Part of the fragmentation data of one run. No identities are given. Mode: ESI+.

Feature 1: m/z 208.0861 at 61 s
# Mass Abundance
145.928 100
105.922 61
165.121 60
123.035 58
162.977 56
151.950 53
137.968 50
166.993 50
170.923 50
115.974 49
191.943 49
102.114 47
185.946 46
144.993 45
153.953 45
149.980 44
172.956 43
190.935 42
180.004 40
170.014 39
174.939 39
180.982 39
130.155 38
164.978 38
125.992 37
128.980 36
151.970 36
191.981 36

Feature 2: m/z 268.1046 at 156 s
# Mass Abundance
250.104 100
222.110 60
166.084 42
252.114 20
208.095 18
193.083 17
223.119 10
251.107 10
266.099 9
172.009 8
142.152 8
192.122 8
242.179 7
259.869 7
226.000 6
266.136 6
105.035 6
140.975 6
186.904 6
209.095 6
168.033 6
192.028 6
221.157 6
91.052 6
123.115 6
196.919 6
214.035 6
226.985 6

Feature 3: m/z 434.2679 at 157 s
# Mass Abundance
250.105 100
208.095 77
251.109 21
209.096 11
252.109 10
374.265 9
312.084 8
297.037 7
310.157 7
319.096 7
266.103 6
223.016 6
395.341 6
268.116 6
113.085 5
177.946 5
214.050 5
356.102 5
358.022 5
388.088 5
95.947 5
222.111 5
142.083 5
260.039 5
271.062 5
404.243 5
250.885 5
346.036 5

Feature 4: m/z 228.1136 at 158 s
# Mass Abundance
154.086 100
144.102 44
182.082 24
155.087 17
142.085 12
114.054 8
180.065 8
158.972 7
44.912 7
145.106 7
185.989 7
182.025 7
191.023 7
112.118 6
184.143 6
143.998 6
183.219 6
200.109 6
163.940 6
210.121 6
131.986 6
209.009 6
186.951 6
200.171 6
122.104 6
183.076 6
196.047 5
124.077 5

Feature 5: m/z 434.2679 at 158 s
# Mass Abundance
250.105 100
208.095 61
251.110 17
374.263 8
252.119 8
266.104 5
155.981 5
144.107 5
356.127 5
199.033 4
166.089 4
215.052 4
249.109 4
251.140 4
375.054 4
162.976 4
302.068 4
313.080 4
432.216 4
137.058 4
159.113 4
293.098 4
354.298 4
364.124 4
422.927 4
268.119 4
310.105 4
260.072 4

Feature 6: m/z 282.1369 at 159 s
# Mass Abundance
264.141 100
184.099 62
178.089 61
280.118 61
208.092 57
124.991 48
142.088 46
99.051 43
197.077 41
110.071 40
109.076 39
234.125 39
172.075 38
196.032 38
233.953 38
243.026 38
280.054 38
174.090 36
221.104 36
232.097 36
183.067 35
165.052 34
238.899 33
261.048 33
265.107 33
265.253 33
119.088 33
197.875 33

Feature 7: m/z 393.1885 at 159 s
# Mass Abundance
208.095 100
209.098 11
391.198 4
149.026 4
209.061 3
211.100 3
150.031 3
313.167 3
224.102 3
247.061 2
285.282 2
363.209 2
264.948 2
189.089 2
193.060 2
221.190 2
147.102 2
210.101 2
331.159 2
209.009 2
266.073 2
306.131 2
358.858 2

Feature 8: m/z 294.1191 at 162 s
# Mass Abundance
166.086 100
160.135 97
219.100 85
142.123 36
221.110 34
222.107 31
221.078 27
161.138 26
292.214 24
144.103 24
143.128 23
200.039 23
200.075 23
121.061 22
154.064 22
154.094 22
255.275 22
218.073 21
245.089 20
261.131 20
134.072 20
152.055 19
177.090 19
205.144 19
169.071 19
237.112 19
111.059 19
172.090 19

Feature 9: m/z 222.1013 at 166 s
# Mass Abundance
220.099 100
162.975 26
207.144 21
149.101 20
199.965 19
195.075 18
124.043 17
214.049 17
162.062 17
177.130 17
133.001 17
142.085 17
160.010 17
124.085 16
161.134 16
185.059 16
148.038 16
151.107 16
149.133 16
159.123 16
145.065 16
160.078 16
184.094 16
197.048 16
179.060 15
182.075 15
180.939 15
207.112 15

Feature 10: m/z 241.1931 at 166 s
# Mass Abundance
123.119 100
168.062 64
162.972 57
168.179 51
168.100 48
196.114 44
209.049 44
98.093 44
139.110 44
189.130 43
239.125 43
206.206 41
222.200 41
204.097 40
123.088 40
207.052 40
239.151 40
178.015 39
229.080 39
127.104 38
209.069 38
194.057 37
225.110 37
139.045 37
186.088 37
223.100 37
142.942 36
98.980 35

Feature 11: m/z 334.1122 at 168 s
# Mass Abundance
166.084 100
142.086 86
191.033 75
198.118 39
332.268 38
170.086 32
241.203 32
178.084 31
155.085 30
243.137 28
144.102 27
149.060 27
308.069 25
165.042 25
133.099 23
222.113 23
256.118 23
171.032 22
199.063 22
49.947 22
158.148 22
252.121 22
142.106 22
153.056 22
241.117 22
147.087 21
159.120 21
115.054 21

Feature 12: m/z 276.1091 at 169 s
# Mass Abundance
261.994 100
259.995 89
166.088 73
197.123 66
219.098 50
258.991 48
201.991 48
261.006 44
99.043 42
227.048 41
245.056 39
257.124 39
262.999 39
140.070 38
133.104 37
161.108 37
189.086 37
180.116 36
232.995 35
154.091 35
224.025 34
130.046 33
120.081 33
147.082 33
147.119 32
235.094 32
197.102 31
176.071 30

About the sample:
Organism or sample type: Cyanobacteria
Mass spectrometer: maXis
Preparation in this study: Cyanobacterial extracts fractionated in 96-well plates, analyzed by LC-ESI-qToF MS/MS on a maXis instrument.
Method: LC-ESI-qToF MS/MS, maXis
Study: Cyanobacteria
